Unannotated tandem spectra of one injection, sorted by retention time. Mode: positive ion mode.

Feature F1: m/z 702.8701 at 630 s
{"mz_array": [103.012, 154.966, 158.970, 184.080, 216.931, 226.954, 227.964, 243.943, 260.933, 285.084, 294.941, 297.920, 326.114, 347.307, 362.932, 363.930, 382.878, 430.912, 434.895, 437.887, 439.317, 443.259, 447.307, 462.935, 520.239, 570.366, 649.085, 659.317],
 "intensity_array": [4, 4, 7, 6, 4, 100, 5, 5, 3, 5, 17, 4, 4, 4, 22, 7, 3, 15, 5, 4, 4, 4, 4, 4, 4, 3, 5, 3]}

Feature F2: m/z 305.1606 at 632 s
{"mz_array": [91.055, 144.984, 154.090, 155.968, 212.241, 284.100, 285.195, 290.187, 305.158],
 "intensity_array": [39, 37, 33, 48, 84, 21, 34, 28, 100]}

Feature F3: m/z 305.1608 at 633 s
{"mz_array": [197.132, 212.238, 213.239, 268.210, 305.161],
 "intensity_array": [44, 90, 65, 34, 100]}

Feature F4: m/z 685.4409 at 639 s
{"mz_array": [135.002, 150.132, 158.967, 200.956, 221.181, 226.962, 234.186, 287.049, 298.926, 299.151, 313.159, 352.889, 366.922, 375.114, 414.191, 416.881, 472.469, 481.247, 547.472, 617.490, 640.802, 640.877, 648.365, 683.350, 683.460, 683.519, 683.643, 685.443],
 "intensity_array": [19, 17, 43, 19, 22, 17, 18, 17, 17, 18, 41, 18, 22, 20, 17, 16, 21, 18, 20, 18, 24, 17, 24, 22, 29, 17, 20, 100]}

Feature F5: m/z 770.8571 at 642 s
{"mz_array": [103.014, 135.004, 158.965, 184.069, 226.955, 228.962, 230.929, 242.931, 244.948, 265.963, 294.942, 295.941, 352.896, 362.929, 368.185, 430.918, 431.927, 451.903, 453.860, 498.898, 502.884, 510.826, 533.964, 558.870, 589.831, 615.598, 736.419, 767.795],
 "intensity_array": [12, 23, 10, 11, 100, 9, 11, 11, 12, 15, 55, 9, 11, 91, 10, 51, 10, 13, 13, 13, 15, 12, 10, 10, 9, 10, 17, 10]}

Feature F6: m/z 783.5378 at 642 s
{"mz_array": [158.965, 159.971, 200.951, 227.960, 249.165, 265.966, 295.141, 308.898, 362.934, 378.920, 404.928, 446.913, 468.863, 509.096, 511.933, 556.856, 559.383, 602.850, 624.797, 647.564, 647.778, 648.502, 648.561, 668.460, 713.507, 779.497, 780.959, 781.426],
 "intensity_array": [15, 12, 9, 10, 8, 8, 9, 8, 8, 10, 9, 13, 10, 10, 12, 10, 9, 9, 9, 100, 10, 9, 72, 9, 8, 8, 12, 10]}

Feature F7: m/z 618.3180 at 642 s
{"mz_array": [140.958, 158.962, 226.948, 237.116, 245.980, 280.976, 288.204, 296.993, 308.902, 315.067, 318.070, 333.068, 335.070, 337.241, 347.173, 366.906, 375.210, 467.343, 520.884, 521.228, 522.220, 523.223, 544.859, 550.452, 577.322, 584.887, 615.144, 615.513],
 "intensity_array": [30, 54, 46, 23, 28, 22, 21, 23, 23, 100, 23, 33, 47, 21, 39, 28, 42, 27, 31, 95, 66, 90, 23, 27, 33, 24, 38, 23]}

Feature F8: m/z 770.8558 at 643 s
{"mz_array": [158.969, 184.074, 185.078, 226.954, 228.956, 244.967, 251.164, 294.943, 329.028, 362.929, 363.937, 364.934, 390.836, 403.324, 430.920, 431.923, 495.590, 498.898, 504.799, 524.849, 627.526, 634.886, 635.573, 647.552, 670.385, 703.643, 767.536, 768.661],
 "intensity_array": [17, 27, 8, 100, 14, 8, 11, 20, 8, 64, 9, 7, 9, 8, 21, 15, 10, 13, 8, 11, 8, 11, 7, 14, 7, 7, 9, 8]}

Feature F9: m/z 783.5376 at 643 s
{"mz_array": [157.084, 158.966, 174.940, 200.953, 226.952, 255.157, 329.241, 336.933, 378.923, 379.926, 383.221, 398.863, 401.152, 420.869, 431.935, 439.988, 441.200, 472.920, 506.786, 513.100, 582.906, 636.838, 647.560, 647.666, 648.565, 649.570, 741.483, 781.557],
 "intensity_array": [7, 11, 6, 9, 9, 7, 7, 7, 11, 11, 7, 7, 7, 7, 7, 8, 6, 8, 8, 7, 7, 9, 100, 8, 35, 11, 7, 7]}

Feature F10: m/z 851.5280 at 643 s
{"mz_array": [158.966, 160.964, 184.070, 200.948, 226.952, 227.952, 228.965, 242.928, 265.963, 299.124, 309.987, 310.943, 378.911, 406.929, 446.912, 498.918, 514.946, 515.890, 534.854, 535.856, 556.830, 559.383, 579.905, 624.834, 647.562, 648.556, 719.388, 802.817],
 "intensity_array": [54, 11, 13, 11, 100, 16, 11, 13, 11, 12, 12, 18, 20, 11, 16, 12, 13, 13, 13, 11, 11, 14, 15, 12, 38, 19, 11, 12]}

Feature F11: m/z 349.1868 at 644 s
{"mz_array": [136.100, 182.945, 185.191, 347.177, 347.240, 349.186],
 "intensity_array": [23, 2, 13, 12, 5, 100]}

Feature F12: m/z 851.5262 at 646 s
{"mz_array": [151.128, 158.964, 189.142, 197.974, 223.086, 225.108, 226.955, 227.954, 242.930, 265.956, 307.962, 378.921, 379.922, 446.892, 447.897, 481.295, 494.593, 511.933, 513.953, 514.901, 534.857, 630.795, 647.561, 648.565, 698.747, 720.846, 739.804, 808.002],
 "intensity_array": [9, 47, 18, 15, 11, 17, 100, 11, 13, 13, 9, 9, 10, 20, 9, 13, 9, 15, 10, 10, 10, 13, 40, 19, 9, 11, 9, 15]}

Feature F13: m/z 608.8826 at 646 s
{"mz_array": [97.032, 130.990, 150.132, 197.973, 200.954, 207.208, 211.111, 226.952, 227.963, 237.146, 238.989, 255.233, 263.121, 263.169, 265.960, 267.285, 268.970, 270.327, 270.980, 283.128, 283.265, 284.306, 311.290, 336.930, 352.238, 420.873, 576.385, 606.899],
 "intensity_array": [14, 12, 25, 14, 100, 15, 15, 10, 10, 11, 10, 12, 14, 13, 25, 16, 13, 13, 22, 12, 19, 13, 15, 18, 15, 14, 12, 10]}

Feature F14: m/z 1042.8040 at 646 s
{"mz_array": [158.965, 216.925, 226.955, 265.966, 338.938, 352.889, 362.934, 413.258, 416.235, 418.174, 420.876, 430.913, 498.920, 566.904, 567.907, 634.870, 635.874, 637.888, 647.563, 648.560, 648.594, 702.875, 757.777, 770.877, 827.774, 838.856, 887.031, 986.820],
 "intensity_array": [28, 26, 57, 27, 29, 28, 32, 26, 24, 23, 27, 51, 43, 100, 26, 31, 25, 23, 46, 34, 38, 51, 35, 44, 30, 26, 30, 26]}

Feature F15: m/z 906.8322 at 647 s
{"mz_array": [158.969, 183.093, 216.921, 226.954, 271.991, 283.113, 294.945, 328.072, 362.927, 379.901, 413.260, 430.915, 431.922, 432.941, 433.239, 438.483, 446.903, 494.571, 498.906, 499.910, 566.889, 615.924, 634.898, 638.858, 648.575, 710.528, 870.577, 890.858],
 "intensity_array": [33, 31, 22, 87, 26, 28, 39, 21, 48, 22, 24, 100, 25, 22, 21, 25, 30, 65, 61, 32, 59, 23, 24, 20, 25, 28, 24, 24]}

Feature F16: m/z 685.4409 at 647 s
{"mz_array": [150.153, 176.968, 195.095, 212.005, 226.946, 227.960, 260.966, 265.966, 267.129, 267.159, 294.939, 336.939, 352.904, 362.936, 366.903, 378.842, 381.108, 381.291, 389.232, 415.862, 431.092, 467.262, 494.567, 530.855, 590.808, 641.356, 683.454, 683.573],
 "intensity_array": [68, 64, 57, 81, 63, 65, 57, 50, 56, 78, 69, 58, 71, 63, 97, 64, 96, 67, 100, 61, 79, 94, 64, 68, 53, 69, 74, 65]}

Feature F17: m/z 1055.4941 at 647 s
{"mz_array": [150.126, 158.967, 200.962, 226.953, 227.957, 228.956, 266.960, 294.938, 362.930, 363.933, 425.166, 429.177, 429.218, 430.917, 431.935, 433.181, 448.891, 508.136, 511.929, 577.188, 647.563, 649.580, 664.806, 698.090, 715.906, 716.887, 720.851, 786.838],
 "intensity_array": [12, 26, 14, 100, 13, 11, 14, 25, 24, 10, 12, 10, 9, 59, 13, 9, 9, 12, 13, 9, 12, 10, 13, 9, 9, 10, 12, 11]}

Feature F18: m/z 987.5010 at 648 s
{"mz_array": [158.971, 226.954, 227.963, 261.056, 294.940, 296.945, 362.930, 363.146, 363.916, 363.943, 380.370, 448.322, 475.298, 494.561, 522.606, 582.877, 642.329, 647.563, 649.555, 662.873, 787.826, 807.804, 848.864, 851.312, 880.865, 882.680, 907.814, 919.882],
 "intensity_array": [9, 53, 7, 7, 13, 8, 100, 9, 8, 7, 7, 7, 7, 7, 9, 9, 9, 13, 8, 9, 7, 7, 8, 8, 8, 9, 8, 7]}

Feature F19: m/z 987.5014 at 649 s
{"mz_array": [129.993, 158.963, 184.885, 197.087, 226.953, 227.962, 228.956, 294.941, 348.235, 362.926, 365.250, 445.974, 469.872, 494.559, 495.561, 498.972, 540.906, 583.863, 600.478, 624.826, 647.569, 676.795, 732.827, 786.841, 813.351, 850.790, 941.490, 945.812],
 "intensity_array": [9, 15, 7, 6, 100, 11, 6, 33, 7, 10, 7, 9, 5, 14, 10, 6, 7, 6, 6, 6, 10, 6, 6, 6, 10, 7, 5, 8]}

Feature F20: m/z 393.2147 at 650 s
{"mz_array": [149.031, 163.097, 286.332, 326.182, 333.250, 370.820, 389.896, 393.211],
 "intensity_array": [13, 10, 2, 16, 11, 20, 13, 100]}

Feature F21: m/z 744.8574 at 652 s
{"mz_array": [130.988, 200.953, 226.955, 270.003, 281.136, 336.933, 402.952, 404.918, 430.919, 431.927, 462.880, 469.938, 472.901, 474.948, 494.571, 495.581, 499.172, 515.886, 516.799, 540.896, 576.538, 583.877, 608.955, 610.916, 639.354, 642.435, 652.339, 655.795],
 "intensity_array": [45, 41, 78, 51, 42, 63, 67, 59, 46, 40, 40, 54, 100, 64, 45, 48, 45, 49, 45, 81, 47, 57, 40, 40, 42, 41, 59, 43]}

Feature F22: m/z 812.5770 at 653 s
{"mz_array": [150.129, 158.964, 186.075, 200.954, 226.957, 227.957, 228.950, 265.966, 270.974, 294.939, 333.247, 336.926, 336.951, 337.939, 362.924, 401.948, 404.912, 406.953, 430.956, 472.901, 475.832, 482.816, 491.297, 494.568, 588.792, 648.553, 809.660, 810.612],
 "intensity_array": [100, 18, 19, 30, 42, 17, 17, 31, 20, 20, 16, 19, 21, 15, 59, 32, 44, 15, 18, 48, 16, 19, 19, 19, 16, 17, 19, 20]}

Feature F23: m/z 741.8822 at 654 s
{"mz_array": [121.087, 129.985, 135.050, 158.967, 174.935, 184.075, 200.958, 202.064, 203.129, 225.055, 226.956, 227.954, 228.950, 265.968, 266.954, 272.914, 276.143, 336.929, 401.985, 404.918, 409.128, 421.918, 472.921, 491.906, 494.593, 597.502, 647.550, 663.826],
 "intensity_array": [34, 26, 32, 100, 30, 32, 32, 27, 29, 25, 46, 27, 25, 51, 28, 27, 31, 80, 33, 51, 37, 28, 40, 28, 26, 33, 27, 29]}

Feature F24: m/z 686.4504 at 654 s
{"mz_array": [119.005, 242.918, 265.953, 270.985, 280.972, 303.060, 310.931, 336.935, 362.931, 404.912, 466.243, 472.897, 481.212, 487.177, 502.878, 526.851, 541.852, 548.497, 553.861, 573.889, 617.184, 619.559, 650.876, 651.928, 662.100, 683.444, 683.543, 684.438],
 "intensity_array": [52, 58, 44, 79, 83, 47, 56, 57, 47, 54, 52, 72, 44, 58, 61, 46, 64, 65, 54, 72, 62, 51, 70, 100, 69, 54, 53, 51]}

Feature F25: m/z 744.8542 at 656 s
{"mz_array": [135.004, 158.962, 159.961, 184.075, 197.982, 200.953, 201.960, 226.953, 227.954, 243.946, 265.965, 268.960, 270.982, 272.941, 336.930, 339.954, 362.917, 373.350, 404.909, 406.959, 430.126, 448.247, 472.919, 494.566, 514.865, 573.860, 632.761, 667.241],
 "intensity_array": [16, 22, 21, 19, 17, 37, 16, 60, 16, 20, 32, 25, 43, 16, 100, 17, 16, 21, 35, 20, 16, 17, 16, 23, 22, 15, 19, 16]}

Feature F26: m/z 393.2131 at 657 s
{"mz_array": [119.079, 130.006, 223.106, 277.139, 289.215, 306.166, 329.208, 346.765, 365.144, 391.194, 391.273, 393.213],
 "intensity_array": [11, 33, 23, 23, 7, 21, 20, 17, 17, 21, 17, 100]}

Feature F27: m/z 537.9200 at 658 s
{"mz_array": [129.989, 130.008, 132.986, 137.065, 140.146, 158.970, 197.971, 200.955, 223.002, 226.951, 228.962, 253.276, 254.290, 264.270, 265.273, 265.973, 282.280, 282.322, 291.039, 307.150, 310.362, 393.259, 492.555, 493.556, 493.589, 494.576, 506.871, 513.601],
 "intensity_array": [100, 32, 34, 29, 27, 28, 34, 96, 23, 74, 26, 27, 25, 82, 84, 24, 58, 24, 27, 22, 25, 22, 38, 54, 24, 24, 22, 33]}

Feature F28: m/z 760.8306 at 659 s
{"mz_array": [135.005, 150.124, 184.075, 216.924, 218.940, 226.953, 243.952, 265.969, 283.983, 284.909, 298.924, 349.205, 352.903, 353.098, 362.927, 374.952, 420.883, 422.878, 422.933, 494.567, 495.571, 496.590, 502.909, 508.827, 526.755, 692.385, 742.724, 758.931],
 "intensity_array": [28, 20, 19, 36, 30, 95, 27, 22, 20, 21, 26, 18, 20, 18, 48, 18, 52, 22, 19, 100, 50, 35, 18, 18, 20, 29, 20, 22]}

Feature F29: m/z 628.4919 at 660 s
{"mz_array": [123.040, 158.961, 200.959, 218.922, 226.951, 267.976, 273.122, 311.299, 316.100, 343.848, 352.924, 356.904, 358.150, 376.904, 419.025, 422.881, 448.959, 530.828, 560.509, 561.502, 562.515, 562.683, 598.821, 625.513, 625.633, 626.399, 626.678, 626.871],
 "intensity_array": [11, 12, 23, 17, 55, 11, 11, 18, 13, 11, 14, 13, 13, 11, 13, 10, 16, 11, 100, 33, 16, 10, 10, 11, 11, 11, 13, 12]}

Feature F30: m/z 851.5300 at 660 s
{"mz_array": [158.966, 225.108, 226.953, 227.954, 237.008, 294.939, 295.158, 313.121, 378.893, 389.157, 430.924, 447.939, 498.914, 507.167, 514.892, 560.497, 566.889, 582.877, 606.923, 647.565, 648.555, 692.810, 714.943, 728.281, 737.262, 764.776, 776.799, 786.547],
 "intensity_array": [12, 13, 100, 20, 16, 12, 15, 12, 13, 13, 16, 13, 17, 19, 14, 17, 21, 14, 14, 19, 19, 14, 13, 16, 12, 12, 15, 12]}

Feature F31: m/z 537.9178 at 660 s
{"mz_array": [111.116, 129.990, 135.115, 158.964, 190.068, 198.972, 200.951, 211.215, 215.994, 226.956, 252.270, 254.293, 255.287, 264.271, 265.272, 265.963, 266.277, 268.941, 282.283, 283.283, 287.937, 288.231, 350.239, 366.914, 390.348, 398.244, 482.527, 493.559],
 "intensity_array": [6, 10, 6, 13, 6, 8, 24, 6, 5, 13, 31, 6, 6, 100, 23, 9, 5, 8, 45, 20, 5, 6, 7, 6, 5, 5, 5, 7]}

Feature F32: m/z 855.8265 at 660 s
{"mz_array": [90.977, 158.967, 184.072, 226.955, 242.934, 266.973, 270.987, 294.939, 362.926, 378.908, 379.912, 404.924, 444.932, 446.437, 447.906, 478.871, 494.561, 501.295, 538.832, 540.880, 580.846, 582.879, 620.541, 639.799, 647.550, 664.842, 692.819, 737.840],
 "intensity_array": [23, 71, 21, 100, 24, 18, 20, 20, 20, 28, 21, 16, 16, 18, 21, 17, 19, 16, 19, 19, 21, 20, 16, 16, 18, 24, 18, 16]}

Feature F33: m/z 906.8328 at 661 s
{"mz_array": [139.037, 158.967, 200.948, 216.924, 226.954, 227.951, 228.959, 240.196, 251.088, 281.139, 281.179, 285.137, 294.932, 354.907, 362.930, 364.938, 365.155, 430.917, 494.582, 498.154, 498.905, 561.527, 566.886, 567.902, 634.881, 744.787, 753.355, 818.769],
 "intensity_array": [16, 12, 14, 16, 43, 19, 14, 15, 16, 15, 14, 13, 28, 15, 54, 14, 14, 100, 12, 12, 46, 14, 16, 13, 29, 13, 14, 14]}

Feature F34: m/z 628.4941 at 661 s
{"mz_array": [90.977, 200.955, 204.914, 216.929, 219.922, 226.955, 243.943, 261.899, 265.966, 269.176, 283.115, 284.919, 294.943, 306.281, 366.926, 378.103, 380.914, 425.134, 425.901, 434.923, 443.829, 488.879, 494.571, 560.506, 561.510, 562.532, 563.512, 626.469],
 "intensity_array": [7, 7, 8, 7, 8, 15, 7, 7, 8, 7, 8, 10, 8, 7, 7, 7, 7, 8, 10, 8, 8, 7, 8, 100, 30, 11, 9, 7]}

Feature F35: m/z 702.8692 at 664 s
{"mz_array": [123.040, 158.964, 159.194, 172.030, 183.069, 226.954, 227.009, 256.956, 265.950, 272.185, 294.941, 297.011, 342.303, 352.915, 359.877, 362.932, 363.941, 364.939, 406.889, 431.902, 436.876, 460.276, 602.690, 631.525, 633.507, 648.599, 650.856, 699.000],
 "intensity_array": [4, 9, 4, 5, 5, 100, 4, 6, 4, 6, 11, 5, 4, 6, 4, 29, 5, 4, 4, 5, 4, 5, 5, 4, 5, 5, 5, 4]}

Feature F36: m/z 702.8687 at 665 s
{"mz_array": [158.969, 200.953, 205.165, 226.953, 227.960, 228.967, 237.116, 276.930, 282.271, 294.941, 296.993, 337.281, 362.930, 366.030, 404.944, 430.917, 431.171, 431.906, 465.233, 475.280, 501.906, 502.896, 520.820, 566.887, 566.925, 637.400, 641.986, 670.896],
 "intensity_array": [17, 5, 4, 100, 11, 5, 5, 5, 5, 17, 4, 5, 23, 4, 7, 16, 5, 5, 5, 5, 5, 5, 6, 5, 5, 5, 6, 4]}

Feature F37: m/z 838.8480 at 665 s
{"mz_array": [129.992, 135.006, 158.965, 200.953, 225.093, 226.954, 227.957, 245.079, 294.943, 295.952, 336.923, 362.930, 363.926, 430.917, 431.930, 431.981, 494.572, 498.905, 498.998, 507.880, 566.893, 570.860, 571.855, 619.532, 634.885, 692.789, 734.794, 816.743],
 "intensity_array": [9, 10, 17, 9, 6, 49, 7, 6, 18, 8, 8, 46, 7, 100, 12, 8, 12, 17, 8, 7, 7, 9, 8, 8, 7, 7, 9, 7]}

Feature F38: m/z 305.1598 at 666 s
{"mz_array": [91.057, 117.063, 190.162, 212.245, 213.239, 233.118, 257.221, 262.163, 289.137, 290.187, 303.151, 305.157],
 "intensity_array": [43, 30, 25, 79, 41, 36, 18, 17, 31, 24, 50, 100]}

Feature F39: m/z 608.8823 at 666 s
{"mz_array": [130.995, 150.134, 158.965, 200.954, 201.950, 202.964, 221.097, 226.955, 227.954, 229.082, 238.992, 265.968, 268.925, 270.981, 299.065, 336.925, 337.061, 355.070, 357.071, 418.997, 467.860, 471.232, 488.850, 489.054, 490.107, 535.870, 542.979, 605.850],
 "intensity_array": [15, 17, 28, 100, 16, 23, 21, 35, 20, 20, 15, 44, 15, 20, 17, 29, 22, 37, 19, 20, 16, 17, 17, 20, 19, 19, 16, 17]}

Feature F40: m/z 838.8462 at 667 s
{"mz_array": [146.985, 158.965, 159.968, 174.944, 200.955, 226.952, 227.960, 228.956, 294.943, 295.948, 362.930, 363.920, 363.947, 396.193, 429.969, 430.916, 431.929, 434.006, 434.902, 494.576, 498.906, 499.898, 561.451, 566.869, 634.906, 692.862, 716.253, 771.583],
 "intensity_array": [9, 9, 11, 10, 12, 71, 12, 10, 35, 9, 70, 20, 9, 9, 10, 100, 22, 8, 9, 16, 29, 12, 10, 10, 12, 9, 11, 10]}

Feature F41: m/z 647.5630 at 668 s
{"mz_array": [107.969, 151.123, 174.940, 200.956, 226.954, 251.167, 265.967, 269.000, 282.318, 294.943, 301.217, 336.926, 351.193, 353.061, 375.939, 376.936, 381.897, 398.876, 420.301, 434.908, 458.851, 502.909, 529.430, 542.441, 588.850, 638.999, 644.348, 647.568],
 "intensity_array": [13, 12, 14, 10, 24, 13, 10, 12, 13, 12, 14, 13, 10, 10, 13, 14, 10, 10, 11, 14, 14, 14, 10, 12, 13, 10, 12, 100]}

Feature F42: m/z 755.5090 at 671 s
{"mz_array": [120.967, 150.132, 158.965, 200.953, 226.952, 265.965, 298.910, 323.116, 339.063, 366.899, 369.182, 417.869, 417.910, 543.002, 570.865, 617.817, 618.660, 619.530, 620.537, 621.526, 638.866, 689.670, 711.379, 713.390, 713.603, 722.963, 753.502, 753.606],
 "intensity_array": [12, 24, 38, 17, 20, 12, 12, 13, 13, 12, 15, 15, 18, 13, 13, 12, 13, 100, 54, 27, 13, 11, 32, 13, 12, 12, 11, 13]}

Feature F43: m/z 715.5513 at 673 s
{"mz_array": [150.129, 158.967, 200.955, 219.141, 226.950, 232.936, 243.959, 244.929, 265.964, 268.970, 336.934, 362.945, 394.895, 396.926, 404.924, 441.284, 466.870, 497.270, 544.543, 566.494, 574.847, 625.812, 645.541, 647.565, 648.567, 648.862, 683.423, 712.449],
 "intensity_array": [29, 35, 17, 22, 28, 19, 24, 19, 16, 23, 16, 21, 32, 17, 20, 18, 26, 17, 22, 17, 18, 22, 28, 100, 54, 25, 19, 16]}

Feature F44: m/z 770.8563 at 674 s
{"mz_array": [108.082, 135.002, 158.963, 163.148, 184.079, 226.953, 228.960, 294.939, 295.952, 336.926, 360.284, 362.931, 363.942, 364.925, 420.893, 430.920, 440.160, 441.267, 448.929, 482.235, 495.568, 498.908, 526.033, 566.891, 587.846, 620.522, 626.818, 756.811],
 "intensity_array": [25, 7, 14, 8, 9, 100, 8, 21, 7, 7, 9, 69, 16, 11, 8, 63, 7, 9, 7, 7, 7, 11, 6, 8, 7, 12, 6, 6]}

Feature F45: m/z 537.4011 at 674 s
{"mz_array": [129.988, 130.995, 153.047, 158.963, 174.958, 197.974, 200.954, 227.958, 230.938, 237.962, 254.296, 259.287, 284.308, 310.938, 312.336, 369.209, 388.216, 388.914, 420.857, 428.233, 433.214, 448.343, 470.835, 497.279, 497.377, 534.507, 535.323, 537.401],
 "intensity_array": [56, 21, 27, 27, 25, 28, 77, 31, 31, 28, 22, 27, 24, 25, 22, 28, 24, 25, 21, 22, 23, 23, 23, 22, 27, 24, 38, 100]}

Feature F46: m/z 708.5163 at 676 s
{"mz_array": [148.936, 181.124, 201.959, 226.956, 227.952, 228.957, 243.946, 352.896, 363.920, 368.884, 430.914, 438.962, 444.874, 455.188, 495.278, 496.289, 551.335, 552.339, 553.326, 556.403, 607.395, 608.402, 609.403, 663.457, 664.466, 665.470, 667.238, 680.082],
 "intensity_array": [7, 6, 6, 16, 7, 7, 7, 9, 7, 9, 6, 7, 7, 8, 23, 7, 50, 26, 13, 7, 84, 41, 10, 100, 41, 13, 9, 7]}

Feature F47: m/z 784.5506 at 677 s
{"mz_array": [107.072, 119.059, 122.098, 122.925, 123.093, 124.089, 158.964, 164.082, 200.952, 226.953, 255.122, 310.918, 362.935, 374.936, 430.912, 447.913, 553.318, 582.935, 607.394, 608.388, 647.559, 648.554, 649.795, 663.461, 685.436, 686.454, 780.987, 782.529],
 "intensity_array": [13, 7, 100, 6, 12, 23, 12, 7, 8, 8, 6, 7, 10, 7, 6, 6, 6, 8, 17, 9, 13, 16, 6, 12, 7, 9, 7, 7]}

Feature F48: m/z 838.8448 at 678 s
{"mz_array": [129.990, 140.076, 158.965, 173.021, 173.079, 173.108, 174.091, 174.128, 175.123, 178.157, 199.110, 226.956, 228.953, 242.923, 265.964, 294.945, 296.945, 297.917, 362.928, 363.944, 430.919, 494.585, 498.904, 499.926, 566.901, 634.891, 637.833, 736.398],
 "intensity_array": [5, 6, 10, 6, 26, 6, 5, 9, 11, 6, 6, 31, 6, 6, 7, 9, 8, 6, 49, 9, 100, 6, 20, 12, 13, 6, 6, 7]}

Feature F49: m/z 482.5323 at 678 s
{"mz_array": [133.027, 136.047, 158.963, 161.098, 207.068, 218.925, 226.274, 226.958, 229.209, 230.249, 230.932, 246.077, 254.287, 255.300, 258.278, 259.289, 265.972, 282.308, 286.325, 345.129, 349.201, 390.222, 409.220, 464.516, 464.552, 465.519, 470.032, 482.533],
 "intensity_array": [6, 9, 21, 6, 10, 10, 7, 8, 8, 11, 7, 11, 18, 10, 8, 10, 12, 5, 8, 10, 6, 6, 6, 31, 8, 8, 9, 100]}

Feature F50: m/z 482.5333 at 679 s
{"mz_array": [140.961, 158.969, 197.977, 198.226, 204.928, 209.074, 223.100, 226.254, 226.953, 227.245, 230.240, 230.932, 231.250, 254.289, 258.284, 282.318, 283.316, 286.025, 301.148, 322.069, 349.033, 358.869, 422.835, 444.135, 464.525, 465.538, 478.536, 482.533],
 "intensity_array": [6, 6, 4, 6, 7, 5, 6, 10, 7, 5, 5, 5, 7, 14, 5, 12, 5, 6, 7, 5, 4, 5, 4, 4, 11, 5, 4, 100]}

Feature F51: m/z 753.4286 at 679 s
{"mz_array": [106.951, 135.003, 144.927, 158.963, 174.943, 199.978, 226.953, 241.995, 268.977, 270.988, 294.956, 362.935, 475.315, 511.560, 516.360, 548.819, 595.883, 619.533, 620.545, 660.840, 682.847, 685.443, 686.445, 687.435, 709.377, 710.386, 711.392, 711.399],
 "intensity_array": [29, 31, 40, 40, 30, 28, 80, 36, 27, 32, 29, 59, 30, 27, 34, 27, 27, 63, 29, 33, 26, 100, 44, 39, 42, 45, 53, 41]}

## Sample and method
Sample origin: Homo sapiens
Acquired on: maXis
Preparation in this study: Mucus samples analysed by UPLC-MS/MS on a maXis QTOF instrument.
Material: lung mucus (sputum)
Title: CF sinusitis samples
